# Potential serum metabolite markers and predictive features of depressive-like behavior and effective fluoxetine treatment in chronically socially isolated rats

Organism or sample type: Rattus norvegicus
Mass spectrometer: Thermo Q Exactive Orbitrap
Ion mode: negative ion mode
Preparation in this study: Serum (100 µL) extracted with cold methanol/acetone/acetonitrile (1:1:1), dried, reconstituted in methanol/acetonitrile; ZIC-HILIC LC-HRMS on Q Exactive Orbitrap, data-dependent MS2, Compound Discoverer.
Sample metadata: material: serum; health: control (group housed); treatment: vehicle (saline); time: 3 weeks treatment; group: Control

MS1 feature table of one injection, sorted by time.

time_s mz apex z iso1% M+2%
751 308.0986 4.7e4 - - -
751 218.9638 2.8e4 - - -
751 375.1017 2.1e4 - - -
751 148.9811 1.6e4 - - -
751 238.9319 1.4e4 - - -
751 160.0229 1.4e4 - - -
751 324.0935 1.3e4 - - -
751 68.0142 1.2e4 - - -
755 174.0028 2.8e5 - - -
755 227.1042 2.4e5 1 7 -
755 89.0278 2.0e5 - - -
755 269.0878 2.0e5 1 9 -
755 134.8663 1.6e5 - - -
755 307.1147 1.4e5 1 13 -
755 128.9609 1.1e5 - - -
755 247.0436 5.5e4 - - -
755 214.0491 4.7e4 - - -
755 146.9843 4.7e4 - - -
755 858.4588 4.0e4 - - -
755 281.1076 3.9e4 - - -
755 138.0319 3.5e4 - - -
755 292.9867 2.8e4 - - -
755 154.9485 2.1e4 - - -
755 295.0910 2.1e4 - - -
755 119.9483 2.1e4 - - -
755 204.0486 1.7e4 - - -
755 258.9157 1.6e4 - - -
755 159.8705 1.6e4 - - -
755 267.0721 1.4e4 - - -
755 277.0539 1.3e4 - - -
755 136.0415 1.3e4 - - -
755 588.3307 1.1e4 - - -
755 203.9373 1.0e4 - - -
758 225.0498 3.2e5 - - -
758 129.0571 2.6e5 - - -
758 132.8691 2.3e5 - - -
758 400.1119 4.4e4 - - -
758 300.1929 3.4e4 - - -
758 88.0046 2.4e4 - - -
758 77.0155 1.3e4 - - -
758 457.2361 1.1e4 - - -
761 185.0574 4.8e5 1 7 -
761 141.0681 1.0e5 - - -
761 507.1406 3.2e4 - - -
761 139.0048 1.7e4 - - -
761 89.0069 1.5e4 - - -
761 157.0879 1.1e4 - - -
761 89.0389 1.1e4 - - -
761 165.0565 1.1e4 - - -
765 175.0868 3.9e5 - - -
765 132.0809 3.7e5 - - -
765 133.0154 3.3e5 - - -
765 147.0311 2.9e5 - - -
765 149.0465 2.7e5 1 8 -
765 237.0844 2.3e5 - - -
765 210.0657 2.2e5 - - -
765 220.0944 2.1e5 - - -
765 175.0733 1.9e5 - - -
765 439.1533 1.4e5 - - -
765 310.0633 1.2e5 - - -
765 232.0473 1.1e5 - - -
765 114.0573 8.9e4 - - -
765 264.1200 8.2e4 - - -
765 632.2051 6.4e4 - - -
765 259.0658 6.4e4 - - -
765 144.0313 4.4e4 - - -
765 540.3305 3.4e4 - - -
765 378.2414 2.5e4 - - -
765 139.0525 2.3e4 - - -
765 234.0445 2.1e4 - - -
765 329.1079 2.0e4 - - -
765 354.1515 1.8e4 - - -
765 124.0416 1.7e4 - - -
765 181.0727 1.6e4 - - -
765 163.0622 1.5e4 - - -
765 259.0932 1.3e4 - - -
768 286.0602 1.4e5 1 9 -
768 221.0128 6.8e4 - - -
768 286.1021 5.0e4 - - -
768 152.0033 4.4e4 - - -
768 99.9268 3.3e4 - - -
768 122.0009 2.0e4 - - -
768 166.0155 1.7e4 - - -
768 156.0062 1.1e4 - - -
771 89.0159 5.3e4 - - -
771 284.1251 2.8e4 - - -
771 134.0008 1.4e4 - - -
771 293.0991 1.3e4 - - -
775 269.0877 1.8e5 - - -
775 832.8755 5.5e4 2 65 -
775 312.1090 4.8e4 - - -
775 280.0285 2.7e4 - - -
775 112.0167 1.9e4 - - -
775 529.7544 1.7e4 2 79 -
775 233.0281 1.1e4 - - -
778 268.0859 1.9e5 - - -
778 97.0127 8.2e4 - - -
778 250.0182 2.0e4 - - -
781 75.0090 4.2e5 - - -
781 401.2153 4.1e5 1 17 -
